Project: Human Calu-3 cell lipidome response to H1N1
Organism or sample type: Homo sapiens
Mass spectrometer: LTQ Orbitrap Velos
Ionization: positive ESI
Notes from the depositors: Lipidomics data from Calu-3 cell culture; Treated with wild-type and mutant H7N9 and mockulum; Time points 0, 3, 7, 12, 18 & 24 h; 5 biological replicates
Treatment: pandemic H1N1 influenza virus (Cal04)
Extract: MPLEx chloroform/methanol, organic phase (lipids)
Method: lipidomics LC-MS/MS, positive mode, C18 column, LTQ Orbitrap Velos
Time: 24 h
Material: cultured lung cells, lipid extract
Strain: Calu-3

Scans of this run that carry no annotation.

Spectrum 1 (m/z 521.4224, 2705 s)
123.0213 <9.88>
135.1210 <21.45>
139.0368 <8.96>
183.0990 <13.72>
185.1075 <13.33>
211.2206 <91.38>
217.1392 <13.92>
237.2178 <52.25>
265.2441 <72.86>
275.1085 <20.45>
280.9800 <4.79>
293.2449 <30.50>
309.0732 <21.52>
319.1342 <22.63>
351.2283 <6.07>
405.3831 <27.84>
427.1332 <10.35>
434.2832 <19.00>
459.4555 <24.32>
460.2856 <18.71>
476.2579 <22.11>
479.3853 <15.57>
501.3322 <24.54>
502.5687 <5.75>
503.6004 <100.00>
505.3216 <41.42>

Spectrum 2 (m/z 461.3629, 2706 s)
83.1187 <4.82>
85.0916 <15.20>
99.0592 <24.85>
141.0476 <62.26>
148.9642 <6.85>
155.0453 <48.51>
288.0285 <6.76>
289.1235 <100.00>
303.0569 <86.96>
307.1603 <41.53>
321.1405 <29.44>

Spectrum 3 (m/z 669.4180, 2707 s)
263.1722 <7.64>
297.9988 <25.58>
301.1477 <12.84>
335.0467 <8.69>
341.2361 <8.07>
393.1609 <45.66>
438.4999 <28.96>
567.8546 <14.48>
610.7481 <48.38>
613.3359 <74.06>
614.1922 <34.33>
625.2139 <11.17>
634.3288 <25.31>
640.3535 <23.97>
651.1264 <100.00>

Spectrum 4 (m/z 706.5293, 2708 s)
184.0730 <100.00>
185.0766 <24.34>
186.0774 <10.83>

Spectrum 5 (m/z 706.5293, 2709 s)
183.9802 <100.00>
185.0752 <34.99>
186.0549 <6.39>
451.3241 <3.07>

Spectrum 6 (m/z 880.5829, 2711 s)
184.0614 <8.26>
286.9532 <100.00>
463.3207 <4.72>
556.6746 <47.88>
569.4323 <3.16>
619.4825 <3.70>
625.2963 <5.41>
681.5659 <3.25>
718.6343 <9.43>
722.5616 <3.23>
780.5247 <3.30>
821.6265 <13.37>
822.8152 <3.97>
845.7721 <3.96>
862.6304 <15.01>
863.6310 <5.29>

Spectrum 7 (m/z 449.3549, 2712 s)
141.1726 <40.56>
142.1608 <35.69>
143.1685 <6.98>
148.9960 <6.20>
149.9996 <6.29>
194.0796 <7.79>
209.2287 <9.23>
227.1167 <10.74>
289.2272 <50.12>
290.1991 <84.55>
291.1793 <100.00>
305.3135 <10.49>
308.0494 <19.29>
309.0223 <4.84>
313.1046 <6.70>
325.2615 <9.48>
343.1335 <10.30>
361.2195 <4.99>
363.2290 <4.55>
375.2901 <17.77>
391.3360 <13.40>
392.1405 <5.62>
393.2438 <21.46>
407.3639 <6.90>
408.0618 <5.33>
431.4635 <39.19>
432.5029 <34.14>
433.2103 <35.96>

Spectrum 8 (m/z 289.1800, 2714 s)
97.0202 <25.97>
226.8811 <27.03>
247.1293 <19.57>
271.1485 <100.00>

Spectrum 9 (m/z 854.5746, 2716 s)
184.1203 <38.57>
222.1217 <35.21>
227.2209 <35.38>
235.1736 <16.48>
291.0631 <8.28>
347.9195 <6.93>
498.3023 <7.15>
526.6811 <14.36>
534.1334 <3.92>
588.3910 <19.09>
593.5459 <11.29>
594.6040 <6.73>
633.5854 <8.05>
655.5288 <11.11>
660.3385 <17.60>
669.5393 <12.09>
682.6653 <20.10>
753.6293 <100.00>
757.5914 <7.20>
767.5430 <20.31>
836.5878 <76.03>
837.6643 <31.47>

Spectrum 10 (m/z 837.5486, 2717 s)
400.1901 <47.22>
401.1259 <41.03>
456.2871 <49.76>
501.4696 <33.06>
522.9013 <53.99>
542.9376 <31.98>
555.4142 <16.00>
562.6522 <23.85>
563.7858 <23.95>
652.6649 <59.80>
696.6040 <50.16>
700.3723 <22.22>
710.7739 <65.69>
752.6990 <17.13>
778.6975 <99.27>
819.6506 <100.00>

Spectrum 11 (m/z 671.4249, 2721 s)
164.0280 <28.77>
184.0380 <100.00>
184.7751 <9.97>
237.2477 <23.60>
250.1898 <32.85>
286.9640 <17.25>
300.1123 <24.49>
313.3583 <36.99>
442.4214 <16.16>
459.4377 <14.32>
465.1427 <8.06>
469.5287 <40.63>
488.1349 <42.00>
547.5041 <20.32>
592.2842 <17.99>
612.3000 <70.90>
612.9963 <49.37>
616.0794 <39.48>
654.1478 <56.27>
656.6657 <18.25>

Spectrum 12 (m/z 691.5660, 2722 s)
184.0730 <100.00>
185.0767 <28.12>
186.0773 <12.52>

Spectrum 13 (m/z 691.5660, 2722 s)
184.0472 <100.00>
185.0370 <31.93>
186.0140 <12.35>
673.5418 <25.95>
674.6253 <5.83>

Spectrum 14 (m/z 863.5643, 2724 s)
283.0745 <18.30>
284.1035 <15.89>
285.0027 <46.12>
415.2708 <9.81>
479.2927 <13.54>
525.2787 <17.50>
538.6778 <10.94>
581.5220 <21.40>
600.4714 <9.20>
601.7621 <16.00>
602.6502 <11.87>
603.6538 <37.51>
606.3861 <8.60>
607.5851 <14.45>
651.5211 <9.56>
656.8301 <10.96>
678.7410 <14.07>
680.6707 <10.49>
741.8516 <9.61>
746.3179 <10.51>
765.6821 <9.02>
785.5294 <13.25>
789.6819 <24.88>
828.9434 <9.57>
835.5424 <11.55>
838.3677 <9.71>
845.7803 <100.00>
850.3480 <11.67>

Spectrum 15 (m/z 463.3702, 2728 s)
86.0653 <9.85>
99.1246 <18.89>
141.0648 <50.40>
142.0337 <32.34>
150.0840 <10.86>
155.0476 <26.15>
156.0378 <47.79>
157.1692 <14.82>
182.8421 <12.91>
183.9799 <13.52>
277.0194 <10.33>
289.1021 <36.03>
290.1765 <80.47>
291.0965 <58.02>
295.0771 <27.60>
303.2991 <16.88>
304.2020 <69.29>
305.2286 <100.00>
308.2583 <32.89>
309.1923 <23.25>
322.2205 <14.35>
323.1757 <22.50>
333.0873 <18.49>
351.1110 <72.48>
403.2161 <7.51>
427.3639 <7.90>
445.3483 <60.17>
446.2301 <25.64>

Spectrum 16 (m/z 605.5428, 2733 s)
133.0536 <3.17>
136.1642 <6.33>
149.0833 <7.55>
150.1951 <3.98>
163.1899 <4.00>
165.1867 <3.81>
195.0803 <3.48>
223.2216 <3.66>
237.1524 <4.02>
247.2541 <14.04>
248.2487 <24.56>
249.3156 <6.01>
252.2289 <4.14>
265.2356 <67.94>
266.1981 <100.00>
267.2213 <38.73>
268.2842 <4.85>
303.2265 <4.61>
321.3778 <19.98>
323.3897 <17.53>
341.3721 <3.15>
514.0675 <4.73>
529.8854 <8.36>
530.6241 <12.82>
531.5560 <25.55>
548.4719 <3.75>
549.6457 <11.78>

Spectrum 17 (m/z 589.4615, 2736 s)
137.0726 <5.95>
149.1961 <8.22>
159.1066 <5.79>
161.1779 <9.40>
167.0946 <5.42>
233.2544 <7.70>
246.2686 <9.69>
247.3075 <10.19>
251.2725 <16.27>
265.3007 <33.06>
277.2899 <4.71>
305.3225 <4.87>
307.2837 <10.40>
313.2914 <100.00>
321.2163 <6.30>
325.2073 <7.04>
327.3427 <38.12>
461.4250 <9.16>
501.5145 <6.85>
515.4438 <12.81>
527.3225 <16.37>
529.4310 <14.22>
531.5040 <68.97>
546.5056 <5.61>
551.6359 <9.93>
571.5314 <44.30>
572.4515 <18.87>
581.3708 <8.88>

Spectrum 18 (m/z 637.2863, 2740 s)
311.0341 <3.05>
449.1310 <6.59>
450.2077 <6.44>
525.1928 <4.07>
581.2714 <100.00>

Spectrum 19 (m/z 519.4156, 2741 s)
226.0887 <27.63>
262.2330 <10.42>
263.2816 <32.05>
278.2644 <27.01>
284.1874 <100.00>
323.1687 <13.53>
363.3539 <20.24>
366.1554 <23.86>
368.4500 <36.52>
393.3841 <21.22>
412.3990 <10.87>
415.4474 <19.80>
437.4238 <16.22>
459.8496 <63.41>
487.5220 <41.27>
489.4507 <56.34>
502.5556 <13.24>
503.3990 <52.22>

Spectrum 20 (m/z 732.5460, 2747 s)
184.0213 <100.00>
185.0787 <22.62>
186.0544 <5.38>
587.7428 <4.12>
673.6553 <4.70>
714.7712 <3.19>
715.6141 <6.07>

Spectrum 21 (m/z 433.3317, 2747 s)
98.9843 <100.00>
208.9530 <23.69>
210.9499 <30.62>
212.9471 <3.70>
320.9184 <5.79>
322.9160 <4.85>

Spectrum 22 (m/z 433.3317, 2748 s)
127.1542 <3.49>
141.0853 <4.59>
208.9975 <4.16>
210.9237 <4.77>
247.0688 <4.11>
267.2650 <3.49>
275.0976 <5.05>
289.1534 <10.31>
307.2864 <4.10>
319.0259 <3.63>
320.9894 <100.00>
322.9723 <69.14>
345.0801 <6.82>
416.6577 <3.61>

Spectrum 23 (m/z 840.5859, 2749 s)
184.0857 <22.59>
221.2281 <15.13>
236.0059 <5.33>
258.1494 <45.76>
258.9945 <39.68>
297.0495 <12.36>
369.1261 <14.89>
437.4779 <15.12>
476.3066 <26.02>
489.1684 <15.35>
503.3816 <10.68>
546.2715 <12.06>
552.2880 <14.74>
565.3422 <7.48>
584.8971 <51.35>
607.5864 <14.74>
640.7307 <14.31>
658.2667 <42.06>
679.3444 <23.27>
718.3900 <12.06>
745.4546 <27.02>
753.9717 <30.66>
756.6956 <13.12>
781.8134 <43.76>
782.6877 <63.98>
795.3770 <30.01>
810.7662 <14.35>
823.7900 <100.00>

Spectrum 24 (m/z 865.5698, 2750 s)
183.9821 <4.14>
204.9318 <5.62>
250.0243 <5.38>
287.2537 <9.68>
328.2103 <10.36>
413.2090 <5.21>
497.4395 <6.26>
509.6149 <5.79>
525.3842 <4.42>
584.6260 <9.69>
605.5886 <10.13>
611.3536 <5.04>
645.4730 <6.56>
680.6415 <5.16>
754.4355 <7.56>
765.8008 <9.12>
788.6438 <7.64>
805.9218 <13.42>
808.2076 <8.45>
821.7373 <14.70>
824.6217 <4.94>
830.5197 <6.73>
833.2329 <7.26>
846.6085 <13.24>
847.7437 <100.00>
848.4032 <8.16>
856.7476 <9.69>
860.5564 <4.35>

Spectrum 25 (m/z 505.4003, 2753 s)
155.0020 <3.58>
194.9974 <3.86>
267.2485 <7.45>
278.9312 <4.33>
280.9760 <9.62>
304.2743 <5.55>
318.0975 <5.47>
349.3011 <10.25>
351.2846 <6.76>
363.1926 <5.80>
375.0280 <10.17>
427.2874 <3.52>
433.6915 <3.65>
445.4088 <34.94>
447.3756 <8.42>
459.5169 <9.72>
463.4637 <9.22>
487.4626 <100.00>
489.2312 <5.05>

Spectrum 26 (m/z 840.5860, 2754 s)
184.1574 <13.66>
258.2663 <43.99>
305.9287 <18.23>
352.4174 <15.44>
483.4073 <16.46>
510.2879 <17.85>
515.5438 <17.24>
540.4414 <12.56>
574.4568 <11.24>
583.6749 <16.78>
598.3716 <10.39>
612.2607 <12.68>
632.5796 <10.35>
633.9738 <24.29>
655.6249 <23.17>
663.2874 <28.98>
667.5017 <19.34>
671.1401 <14.34>
683.1937 <14.49>
709.6483 <17.71>
739.8671 <16.30>
742.6023 <10.80>
778.3766 <23.32>
781.9503 <30.88>
794.5103 <14.92>
809.8301 <13.28>
822.9092 <100.00>
824.1042 <20.63>

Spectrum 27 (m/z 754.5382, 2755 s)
183.9628 <100.00>
184.9569 <13.21>
695.5084 <7.04>
696.5901 <7.18>

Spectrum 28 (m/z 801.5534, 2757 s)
457.1281 <36.24>
461.4160 <16.41>
475.3968 <22.11>
526.7156 <45.10>
559.9135 <83.23>
633.4795 <59.97>
653.9808 <30.71>
741.5720 <100.00>
783.4707 <69.30>
784.6425 <76.74>

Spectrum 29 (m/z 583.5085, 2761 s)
175.2004 <6.91>
199.1099 <5.90>
201.2067 <8.86>
221.1864 <6.82>
267.2964 <12.28>
269.1881 <33.62>
271.2900 <9.76>
277.3098 <14.04>
279.3030 <100.00>
279.9394 <6.34>
285.2883 <12.82>
369.3345 <5.96>
425.4788 <9.86>
428.3210 <8.89>
429.2225 <17.02>
437.5310 <8.48>
443.3151 <18.24>
457.3865 <6.24>
481.6597 <6.00>
491.5262 <33.81>
492.5770 <5.88>
493.5649 <7.00>
509.5787 <31.16>
525.5150 <10.72>
527.2864 <13.32>
547.4135 <7.32>
565.5967 <71.66>
566.4907 <7.44>

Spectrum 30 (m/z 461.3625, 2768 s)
99.0938 <18.97>
141.0848 <56.10>
149.0469 <5.40>
155.1145 <50.44>
287.9814 <5.88>
289.1485 <100.00>
303.1561 <89.79>
307.2005 <26.88>
321.2165 <23.55>

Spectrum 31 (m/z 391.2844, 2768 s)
159.1160 <16.89>
195.1319 <100.00>
203.2462 <43.16>
211.9599 <34.40>
225.2458 <17.90>
261.1180 <26.05>
265.0880 <47.76>
279.2069 <70.93>
301.2841 <65.55>
348.2747 <83.81>
373.2634 <64.19>

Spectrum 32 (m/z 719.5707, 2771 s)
184.0161 <100.00>
660.4897 <3.67>
701.6082 <24.05>

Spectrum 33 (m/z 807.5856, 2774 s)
184.0603 <14.45>
195.0631 <12.45>
224.0486 <3.12>
431.3965 <5.91>
491.3645 <15.25>
503.5309 <4.93>
523.4730 <12.60>
535.4291 <12.25>
589.7428 <2.79>
688.7253 <12.83>
707.7229 <10.82>
764.5520 <10.63>
789.7502 <21.67>
790.4646 <17.29>
807.5918 <100.00>

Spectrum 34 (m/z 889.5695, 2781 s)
269.1570 <5.42>
343.3473 <4.99>
585.4351 <3.31>
627.6124 <22.05>
628.6072 <36.11>
629.5877 <100.00>
871.0469 <3.56>
871.6855 <11.16>

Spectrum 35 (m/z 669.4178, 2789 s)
191.1929 <23.32>
256.8515 <12.24>
301.1672 <34.12>
389.1390 <10.61>
399.4613 <11.01>
433.2886 <22.69>
470.4116 <40.36>
481.5344 <19.90>
506.3367 <22.77>
562.4388 <29.58>
575.6523 <12.36>
579.3237 <11.04>
608.5126 <11.40>
609.4090 <59.15>
611.5172 <100.00>
613.2314 <22.63>
649.2094 <25.56>
651.6226 <55.89>
652.7731 <40.01>
661.6252 <27.86>

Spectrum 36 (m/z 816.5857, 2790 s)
184.0531 <100.00>
185.0919 <5.38>
281.2468 <7.56>
342.6757 <3.91>
461.4268 <6.26>
508.3090 <21.59>
548.5369 <5.30>
559.6922 <11.06>
573.4106 <8.63>
598.3436 <5.14>
630.6984 <12.34>
631.6481 <17.19>
647.2202 <4.86>
703.4500 <6.38>
715.6980 <7.76>
741.6521 <13.29>
754.6230 <21.84>
758.5027 <13.77>
764.1217 <7.81>
798.7216 <87.21>
799.8507 <7.12>

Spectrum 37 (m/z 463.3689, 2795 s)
156.1475 <20.92>
183.9976 <25.82>
267.2772 <43.74>
268.7227 <54.88>
305.1999 <42.11>
348.3765 <100.00>
445.5399 <26.84>

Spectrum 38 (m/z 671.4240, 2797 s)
153.1863 <10.42>
203.1418 <13.66>
209.0563 <6.31>
218.0645 <16.16>
257.1370 <7.96>
269.0113 <8.10>
279.3494 <21.51>
307.1161 <7.53>
355.2023 <15.21>
383.1354 <6.94>
414.4353 <21.05>
415.3037 <6.86>
435.2963 <12.63>
441.3523 <17.69>
453.5475 <15.21>
484.2221 <8.46>
497.4210 <21.41>
538.4254 <18.35>
543.3278 <18.98>
573.7609 <31.12>
581.9517 <13.85>
611.7889 <23.00>
612.4737 <71.15>
613.5817 <100.00>
627.5853 <9.26>
640.5107 <15.70>
653.6449 <80.26>
669.3363 <8.82>

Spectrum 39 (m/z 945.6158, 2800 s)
319.0994 <35.99>
367.4341 <6.46>
403.4619 <6.10>
588.6854 <6.79>
601.7537 <5.61>
610.2587 <5.94>
627.6780 <100.00>
628.7517 <11.33>
633.5969 <6.09>
640.4912 <7.78>
641.3770 <31.64>
671.6083 <11.73>
689.4983 <7.68>
703.5685 <19.75>
725.5214 <10.68>
746.7770 <6.45>
764.4966 <6.19>
811.5474 <8.75>
846.8146 <10.76>
887.4758 <13.32>
901.7657 <8.65>
902.6548 <11.47>
909.9696 <8.10>
913.7797 <9.47>
926.9362 <31.18>
927.7249 <58.59>
928.4520 <8.50>
936.4314 <10.21>

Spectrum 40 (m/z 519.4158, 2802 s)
137.1136 <16.76>
138.0809 <12.43>
183.1707 <11.49>
284.2818 <39.74>
297.3484 <11.24>
355.2203 <20.12>
400.3551 <15.82>
413.1950 <32.81>
416.1263 <27.20>
430.4084 <56.79>
448.3026 <7.51>
453.3541 <19.78>
474.3716 <22.47>
475.4928 <19.17>
481.4579 <46.82>
487.4644 <9.93>
501.4732 <100.00>
502.4677 <44.54>
504.2200 <40.46>

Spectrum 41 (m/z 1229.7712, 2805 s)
540.6078 <90.34>
629.8475 <64.00>
658.5406 <57.06>
687.7081 <58.43>
744.5304 <45.54>
760.7872 <18.39>
836.6666 <27.56>
871.3134 <32.86>
891.4034 <23.72>
928.1725 <18.28>
945.6179 <59.47>
965.6904 <29.25>
970.2736 <20.78>
971.6604 <31.56>
1062.1182 <54.16>
1081.7965 <26.56>
1135.9823 <52.45>
1155.5806 <67.42>
1169.7600 <11.21>
1211.3680 <100.00>
1212.2449 <70.73>
1219.5520 <53.53>
1225.4442 <13.73>

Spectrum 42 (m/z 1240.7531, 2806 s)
402.0258 <9.99>
627.5774 <25.61>
689.5760 <33.18>
699.5593 <8.59>
742.5442 <6.81>
765.7064 <7.63>
829.4910 <4.37>
885.5503 <5.91>
949.7472 <100.00>
976.6570 <3.66>
1045.6586 <7.82>
1046.8038 <13.79>
1049.6261 <7.82>
1068.6816 <9.35>
1090.2388 <17.71>
1141.5784 <13.26>
1146.9021 <7.99>
1179.6471 <32.03>
1180.4136 <9.10>
1182.6741 <16.87>
1196.9209 <11.92>
1206.2703 <16.31>
1222.8547 <34.64>
1223.5779 <5.21>

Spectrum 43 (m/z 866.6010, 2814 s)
260.0628 <75.42>
302.3248 <62.08>
541.5487 <51.29>
542.6222 <100.00>
609.5568 <91.35>
673.5212 <19.49>
768.5947 <40.91>
854.7999 <27.62>
859.8094 <37.55>

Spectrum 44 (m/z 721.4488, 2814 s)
183.9844 <100.00>
185.0734 <16.71>
474.4491 <3.41>
535.5736 <6.46>
536.5670 <27.51>
623.5465 <5.60>
663.7380 <9.14>
703.6820 <8.62>
704.4854 <3.07>

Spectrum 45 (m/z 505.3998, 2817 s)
109.0936 <18.61>
123.1292 <15.78>
137.0941 <5.71>
199.0902 <19.55>
253.2075 <15.86>
257.7260 <21.02>
282.9444 <34.47>
319.2672 <4.66>
335.3241 <16.46>
341.1918 <24.11>
350.9917 <6.11>
354.2983 <5.29>
365.2253 <8.25>
369.2701 <8.68>
370.3280 <5.97>
378.3217 <7.68>
389.3746 <9.07>
413.1881 <11.82>
428.3044 <15.56>
429.1776 <12.27>
431.3539 <14.70>
446.8791 <13.33>
463.0695 <5.29>
469.5375 <5.36>
477.5096 <8.75>
487.4493 <100.00>
488.3708 <22.19>
489.1850 <15.16>

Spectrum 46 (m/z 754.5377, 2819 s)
183.9876 <100.00>
613.4842 <3.08>
673.4843 <3.09>
694.5693 <10.42>
695.4979 <10.38>
736.5149 <4.17>

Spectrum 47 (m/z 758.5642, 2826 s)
184.0170 <100.00>
185.0016 <16.59>
185.9996 <6.23>
503.1656 <4.09>
617.5679 <12.94>
699.5770 <9.43>
740.7141 <3.04>

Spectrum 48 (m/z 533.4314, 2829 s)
265.2679 <19.99>
283.3551 <23.59>
305.2786 <23.80>
379.7003 <46.97>
395.0292 <16.08>
413.2906 <51.36>
436.3936 <31.30>
446.1965 <25.73>
474.0413 <65.07>
483.3889 <23.80>
491.5858 <29.72>
495.9263 <100.00>
497.2632 <6.09>
515.7706 <61.21>

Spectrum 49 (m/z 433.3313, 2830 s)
98.9842 <100.00>
149.0229 <3.90>
208.9527 <21.13>
210.9498 <25.90>
320.9176 <3.32>

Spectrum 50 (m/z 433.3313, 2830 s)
141.1461 <4.11>
208.9764 <6.09>
210.8962 <21.15>
213.0077 <3.22>
289.1275 <13.32>
318.9389 <16.22>
320.2437 <13.10>
320.8991 <100.00>
322.9265 <97.51>
343.1560 <3.97>
344.4267 <3.27>
415.4067 <3.48>
416.1934 <4.81>
433.3256 <29.30>

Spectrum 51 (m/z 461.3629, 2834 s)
85.1088 <9.11>
99.1027 <15.19>
113.1326 <4.49>
141.0745 <35.57>
148.9664 <10.75>
155.0809 <33.64>
289.1034 <100.00>
303.1293 <78.08>
307.1663 <20.28>
321.1425 <19.91>
461.3643 <4.00>
